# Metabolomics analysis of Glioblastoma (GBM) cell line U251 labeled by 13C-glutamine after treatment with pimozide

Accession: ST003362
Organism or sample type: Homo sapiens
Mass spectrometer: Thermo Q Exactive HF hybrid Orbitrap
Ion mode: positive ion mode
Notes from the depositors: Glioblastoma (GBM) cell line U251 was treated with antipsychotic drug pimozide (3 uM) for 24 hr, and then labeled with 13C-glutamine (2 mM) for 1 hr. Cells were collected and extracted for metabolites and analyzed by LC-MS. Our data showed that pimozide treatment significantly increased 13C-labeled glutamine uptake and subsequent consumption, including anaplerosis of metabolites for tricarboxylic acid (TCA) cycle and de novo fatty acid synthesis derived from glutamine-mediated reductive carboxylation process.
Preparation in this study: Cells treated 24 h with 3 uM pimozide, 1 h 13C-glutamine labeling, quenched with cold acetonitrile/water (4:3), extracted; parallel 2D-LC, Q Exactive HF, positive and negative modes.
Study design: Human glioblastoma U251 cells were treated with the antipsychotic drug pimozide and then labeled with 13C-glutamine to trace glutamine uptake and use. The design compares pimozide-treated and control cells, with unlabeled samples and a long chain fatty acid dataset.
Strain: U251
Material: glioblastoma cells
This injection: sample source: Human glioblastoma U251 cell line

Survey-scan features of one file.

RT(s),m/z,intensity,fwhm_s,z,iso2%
91,84.055,2.6e6,1,1,-
91,94.052,1.3e6,1,1,-
91,123.079,5.6e6,1,1,-
91,82.052,2.0e6,1,1,-
92,112.050,4.2e6,1,-,-
92,98.961,1.8e6,0,-,-
92,113.963,3.0e7,1,1,14
92,155.974,1.4e7,1,1,12
92,136.061,1.3e7,1,1,-
92,99.512,1.0e7,0,-,-
92,100.510,3.9e6,0,-,-
92,112.966,2.0e6,1,-,-
92,141.958,1.9e6,1,-,-
92,111.968,1.8e6,1,-,-
92,110.020,1.8e6,1,-,-
92,72.937,1.6e6,1,-,-
92,117.959,1.5e6,1,-,-
92,102.115,1.4e6,1,-,-
92,77.999,1.3e6,1,-,-
92,172.977,1.3e6,0,-,-
92,214.987,1.2e6,0,-,-
92,111.020,1.1e6,1,-,-
92,98.512,5.6e7,1,-,-
92,131.118,1.6e7,1,1,-
92,324.058,1.3e7,2,1,2
92,87.004,5.0e6,1,-,-
92,114.091,4.0e6,1,1,-
92,98.013,3.7e6,1,-,-
92,99.014,3.6e6,1,-,-
92,97.514,3.5e6,1,-,-
92,126.066,2.7e6,1,1,-
92,98.984,2.7e6,1,-,-
92,197.000,2.6e6,1,-,-
92,173.985,2.4e6,1,-,-
92,229.974,2.2e6,1,1,11
92,273.167,1.7e6,1,-,-
92,273.803,1.6e6,1,3,-
92,261.994,1.5e6,1,-,-
92,109.101,1.4e6,2,1,-
92,164.037,1.3e6,1,-,-
92,61.028,9.8e6,2,1,-
92,335.063,3.9e6,1,1,-
92,223.063,1.2e6,1,-,-
92,251.185,2.7e6,2,1,-
92,235.092,1.5e6,1,1,-
92,104.107,1.5e6,3,-,-
92,60.044,6.0e6,3,-,-
92,84.081,4.1e6,3,1,-
92,120.065,1.1e6,3,-,-
93,310.112,1.6e6,2,-,-
93,132.076,2.7e7,2,1,-
93,428.035,2.4e7,2,1,3
93,116.070,1.8e7,3,1,-
93,189.087,5.6e6,2,1,-
93,508.002,2.0e6,2,1,3
93,265.111,1.2e6,3,1,-
93,608.088,1.2e6,2,1,4
93,173.092,7.0e6,1,1,-
93,147.076,4.6e6,2,1,-
93,306.129,2.7e6,1,1,-
93,258.109,2.4e6,2,1,-
93,222.112,2.0e6,1,1,-
93,378.113,1.4e6,1,1,-
94,219.097,2.0e6,1,1,-
94,212.139,3.3e6,1,1,-
94,333.176,3.2e6,1,1,3
94,187.107,5.3e6,1,1,-
94,134.117,2.1e6,1,1,-
94,148.060,2.0e7,1,1,1
94,130.050,6.3e6,3,1,-
94,249.108,2.8e6,1,1,-
94,363.186,2.2e6,1,1,-
94,532.186,1.2e6,1,1,-
94,185.128,1.4e7,1,2,-
94,106.050,4.2e6,1,1,-
94,369.248,6.8e6,1,1,2
94,243.157,1.8e6,1,-,-
94,228.097,8.7e6,1,1,-
94,229.118,6.0e6,2,1,-
94,214.064,4.8e6,1,1,-
95,255.097,3.4e6,1,1,-
95,277.102,1.5e7,1,1,-
95,192.032,1.2e7,1,1,4
95,245.112,6.3e6,1,-,-
95,162.076,5.9e6,1,-,-
95,194.048,5.3e6,1,-,-
95,119.083,3.3e6,1,-,-
95,176.037,2.0e6,1,-,-
95,334.124,1.3e6,1,-,-
95,118.086,1.1e9,1,1,-
95,72.081,2.7e8,1,1,-
95,219.133,6.3e6,1,1,-
95,160.133,5.6e6,1,1,-
95,163.053,5.2e6,1,-,-
95,224.128,3.8e6,1,-,-
95,251.069,1.4e6,1,-,-
95,178.086,1.4e6,1,-,-
95,73.078,1.3e6,1,-,-
95,233.077,1.1e6,1,-,-
95,157.097,1.1e8,1,1,-
95,204.123,7.4e7,1,1,-
95,146.092,5.7e7,1,1,2
95,244.092,2.6e7,1,1,-
95,112.050,2.6e7,1,1,-
95,167.092,1.9e7,1,1,-
95,136.061,1.6e7,1,-,-
95,130.086,1.6e7,1,1,-
95,104.053,1.1e7,1,-,-
95,160.042,3.8e6,2,-,-
95,233.058,3.0e6,1,-,-
95,189.123,2.3e6,1,-,-
95,191.048,2.2e6,1,-,-
95,301.169,2.1e6,1,-,-
95,192.159,2.1e6,1,-,-
95,219.097,2.0e6,1,-,-
95,233.113,1.9e6,1,-,-
95,131.016,1.5e6,1,-,-
95,146.027,2.8e8,1,1,4
95,150.058,2.7e8,1,1,4
95,133.031,6.1e7,1,1,4
95,148.042,5.0e7,1,1,-
95,100.021,1.6e7,1,-,-
95,179.048,7.2e6,1,-,-
95,141.065,4.7e6,1,-,-
95,102.055,4.1e6,1,-,-
95,551.176,4.0e6,1,1,-
95,168.065,3.7e6,1,-,-
95,262.176,3.6e6,1,-,-
95,231.097,3.2e6,1,-,-
95,176.055,3.1e6,1,-,-
95,164.037,2.8e6,1,-,-
95,144.065,2.7e6,1,-,-
95,371.112,2.0e6,1,-,-
95,158.117,2.0e6,1,-,-
95,203.102,1.9e6,1,-,-
95,308.090,1.5e9,1,1,4
95,615.172,7.1e7,1,1,14
95,361.183,3.2e6,1,-,-
95,487.177,2.5e6,1,-,-
95,162.022,2.2e6,1,-,-
95,291.063,1.3e6,1,-,-
95,664.114,1.7e7,1,1,7
95,637.154,1.1e6,1,-,-
96,332.561,2.0e7,2,2,-
96,348.069,1.8e6,2,-,-
96,247.128,1.6e6,1,-,-
96,330.072,6.7e6,1,1,-
96,372.544,3.4e6,1,2,-
96,237.169,2.1e6,2,-,-
96,290.080,1.8e6,1,-,-
96,346.045,1.6e6,1,-,-
96,484.276,1.2e6,2,-,-
96,282.119,5.0e6,2,1,-
96,98.512,1.9e6,2,-,-
96,744.079,1.6e6,1,1,-
96,251.185,1.4e6,2,-,-
96,405.208,4.6e6,1,1,-
96,242.641,3.1e6,2,2,-
96,200.048,2.0e6,1,-,-
96,290.009,1.5e6,1,-,-
96,428.035,2.7e6,3,-,-
96,194.117,2.6e6,11,-,-
96,444.031,1.5e6,2,-,-
96,123.055,4.6e7,2,1,-
96,132.076,1.4e7,10,-,-
96,116.070,1.1e7,6,1,-
96,156.138,1.8e6,13,1,-
96,210.060,1.3e6,1,-,-
97,215.016,1.4e6,1,1,-
97,508.002,1.2e6,10,1,-
97,100.075,1.9e6,6,1,-
98,147.076,3.0e6,16,-,-
100,215.125,1.3e6,3,1,-
100,193.143,3.5e6,3,1,1
100,291.082,2.8e6,4,1,-
103,227.175,4.8e6,2,1,1
103,114.091,2.2e8,3,1,-
106,152.070,1.7e6,11,1,-
106,171.084,2.1e6,11,1,-
107,170.081,2.4e7,11,-,-
109,250.037,1.8e6,7,-,-
109,156.076,1.7e6,12,-,-
114,344.227,1.3e6,4,1,-
117,300.201,1.6e6,4,1,-
121,239.148,2.1e6,4,1,2
123,130.159,1.2e6,9,-,-
125,195.122,5.6e6,4,-,-
130,150.058,1.1e7,20,1,-
130,133.031,2.5e6,20,-,-
130,146.092,2.0e6,25,1,-
132,151.096,4.0e6,2,1,4
132,168.123,2.1e6,2,1,-
133,130.159,4.6e6,1,1,-
134,123.055,3.6e7,2,1,-
135,344.090,3.5e6,14,1,5
137,244.190,3.0e7,3,1,1
137,226.180,2.0e7,3,1,1
137,393.241,2.5e6,3,-,-
137,266.172,1.4e6,2,1,-
137,61.028,2.3e6,11,1,-
140,148.042,2.6e6,16,1,-
141,204.123,2.1e6,20,-,-
141,146.027,1.0e7,17,1,-
145,230.175,5.8e6,1,1,1
145,212.164,5.2e6,1,1,1
147,198.148,5.9e6,2,1,1
147,216.159,4.4e6,2,1,1
148,308.090,8.4e7,20,1,4
148,330.072,1.3e6,29,1,-
148,615.172,1.2e6,12,1,13
150,122.096,1.4e6,15,-,-
158,608.088,1.9e6,70,1,-
167,157.097,1.3e6,22,-,-
173,307.082,6.3e6,34,2,-
174,147.044,1.5e6,15,-,-
176,182.081,5.1e7,16,1,-
176,165.054,8.3e6,16,-,-
176,136.075,8.2e6,16,-,-
176,613.156,4.0e6,33,1,-
176,123.044,3.0e6,15,1,-
176,119.049,1.7e6,15,-,-
180,503.150,2.1e6,13,-,-
182,322.076,8.6e6,16,1,-
182,132.102,8.4e7,12,1,-
182,86.096,1.7e7,12,-,-
183,453.171,2.2e6,9,1,-
198,351.112,1.6e6,24,-,-
200,349.116,3.6e7,24,1,-
205,344.090,1.4e6,17,1,5
211,132.102,1.0e8,11,-,-
212,133.105,6.9e6,11,-,-
224,170.081,7.8e6,15,1,-
233,86.096,1.7e7,14,-,-
249,183.084,3.9e6,14,1,-
249,123.044,2.2e6,14,1,-
249,119.049,1.2e6,13,-,-
249,182.081,3.9e7,14,-,-
249,165.054,6.2e6,14,1,1
249,136.075,6.0e6,14,1,-
256,246.152,6.9e6,4,1,6
256,130.159,3.4e6,1,1,-
257,246.169,4.7e6,1,1,1
257,176.037,2.9e6,6,-,-
258,230.247,1.3e6,1,1,-
258,232.154,3.4e7,1,1,1
258,122.096,1.8e7,2,1,-
258,274.274,2.5e6,1,1,-
259,218.138,9.4e6,2,1,1
260,102.128,5.1e6,8,1,-
264,246.152,3.8e6,5,-,-
268,192.069,1.4e6,3,1,-
268,322.076,7.7e6,14,-,-
269,104.107,1.5e8,9,-,-
269,105.110,8.7e6,9,1,-
270,146.027,4.1e7,6,1,5
270,100.021,2.2e6,6,-,-
275,786.596,5.6e6,4,1,16
275,784.580,1.5e6,4,1,-
275,756.548,1.3e6,4,1,-
276,760.579,6.8e6,4,1,12
276,758.564,6.5e6,4,1,-
277,730.535,2.3e6,4,-,-
277,61.028,7.4e6,16,-,-
277,732.550,6.3e6,4,1,-
278,734.562,1.5e6,4,1,9
278,704.518,1.6e6,3,1,-
279,706.534,1.9e6,3,1,11
283,562.305,1.5e6,2,1,6
284,636.341,1.5e6,1,1,8
284,575.282,1.6e6,1,1,9
284,290.268,1.9e6,1,1,-
285,205.064,2.3e6,3,1,4
285,703.571,1.9e6,1,1,13
285,701.556,1.2e6,2,1,-
286,298.096,2.0e7,2,1,4
288,220.117,6.3e8,2,1,1
288,202.107,9.1e6,2,1,-
288,258.073,7.0e6,2,1,7
288,242.099,4.6e7,2,1,1
288,461.210,1.7e7,2,1,4
288,184.096,3.5e6,2,-,-
289,61.028,2.9e6,7,-,-
290,250.093,1.2e6,2,1,-
290,524.370,2.2e6,2,1,6
290,522.355,5.5e6,2,1,-
292,300.289,2.0e6,2,1,-
292,496.339,4.4e6,2,1,5
303,130.050,1.8e6,4,1,-
307,102.127,1.3e6,16,1,-
309,349.116,1.7e7,17,1,5
315,155.974,1.2e6,67,-,-
316,268.103,2.7e7,3,1,1
318,204.123,5.0e6,16,1,1
323,207.112,1.2e7,3,1,-
328,173.128,1.2e7,5,1,-
333,136.062,2.2e7,3,1,-
334,148.042,1.2e7,7,-,-
335,246.123,2.0e6,4,1,-
340,191.085,2.8e6,4,1,4
343,137.046,4.8e6,3,1,5
343,269.088,2.1e6,3,1,-
343,291.069,2.0e6,3,-,-
343,307.043,1.4e6,3,1,9
346,159.112,7.3e6,5,1,-
348,107.049,1.7e6,3,-,-
348,149.059,1.7e6,3,1,-
348,166.086,3.2e8,3,1,1
348,120.080,1.3e8,3,1,-
348,103.054,1.2e7,2,1,-
348,131.049,2.9e6,3,1,-
349,202.180,3.2e6,3,1,-
350,209.092,1.8e6,3,1,-
350,146.117,4.8e6,21,1,-
352,268.103,1.6e6,29,-,-
354,185.164,3.4e6,3,1,-
355,132.101,2.8e8,3,1,-
355,86.096,3.8e7,3,1,-
356,228.099,2.1e6,13,-,-
360,243.052,1.6e6,5,-,-
360,188.070,2.4e7,3,1,1
360,205.097,4.2e7,3,1,1
360,409.186,1.8e6,3,1,-
360,168.065,1.4e6,7,-,-
361,61.028,1.3e6,25,-,-
361,118.086,4.4e7,5,1,-
363,69.070,1.4e6,3,1,-
363,132.102,2.3e8,3,1,-
363,86.096,4.3e7,3,1,-
365,137.071,1.1e7,11,1,-
366,104.107,1.4e7,31,-,-
366,167.092,6.8e6,4,1,-
368,134.027,3.3e6,3,-,-
369,223.107,7.8e6,4,1,2
370,150.058,7.6e7,3,1,5
370,133.031,1.8e7,3,1,4
370,284.098,5.9e6,3,1,-
370,104.053,3.6e6,3,1,5
370,322.054,2.3e6,3,1,7
370,306.080,1.2e6,3,-,-
374,176.055,2.1e6,5,1,-
374,148.042,2.0e6,5,-,-
374,166.053,1.6e6,4,1,-
376,221.092,5.1e6,3,1,-
376,203.081,2.0e6,3,-,-
377,160.598,5.1e7,3,2,-
377,161.596,1.6e7,3,2,-
377,320.188,8.4e7,2,1,32
377,613.156,2.2e6,10,1,13
377,157.097,9.1e6,3,1,-
378,307.082,5.8e6,5,2,-
379,130.086,2.6e6,3,1,-
380,170.081,5.4e7,3,1,1
380,152.070,4.0e6,3,1,-
381,167.048,3.7e6,3,-,-
381,162.112,2.8e7,4,1,1
381,131.081,3.8e6,3,1,-
382,118.086,1.2e8,3,1,-
382,72.081,2.7e7,3,1,-
382,184.073,1.3e6,5,1,-
385,157.097,1.8e7,4,1,-
385,282.119,2.7e6,2,1,-
385,90.091,3.1e6,2,-,-
385,116.070,6.4e8,4,-,-
385,70.065,2.8e7,4,1,-
386,194.048,1.5e6,4,-,-
386,138.052,1.5e6,3,-,-
386,117.074,3.7e7,4,1,-
386,174.123,1.4e6,3,-,-
386,231.133,1.0e7,4,-,-
387,154.026,1.6e6,3,-,-
387,131.118,3.3e6,2,1,-
388,112.050,1.7e6,2,1,-
388,126.066,1.3e6,2,-,-
389,114.066,6.1e6,2,1,-
391,117.113,4.4e6,2,1,-
391,153.090,2.5e6,2,1,34
391,60.064,1.6e6,7,-,-
392,106.086,2.0e6,2,1,-
394,164.091,2.0e6,2,1,-
394,150.112,1.5e6,2,1,-
394,713.063,3.6e6,9,1,80
394,711.066,3.0e6,9,1,-
394,717.057,1.7e6,8,-,-
394,709.069,1.6e6,9,1,-
394,180.105,1.4e6,2,-,-
395,134.044,1.3e6,1,1,-
395,176.055,4.6e6,1,1,1
395,194.048,3.4e6,1,1,4
395,158.044,1.1e6,1,1,-
395,363.154,1.4e6,1,1,-
396,161.092,1.9e6,2,1,-
396,293.063,1.9e6,1,1,8
396,165.054,1.9e7,3,1,1
396,136.075,1.8e7,3,-,-
396,162.112,8.6e6,3,1,1
396,123.044,6.3e6,3,1,-
396,119.049,3.5e6,3,1,-
396,147.044,3.2e6,3,-,-
396,91.054,1.8e6,3,1,-
396,220.037,2.5e6,3,-,-
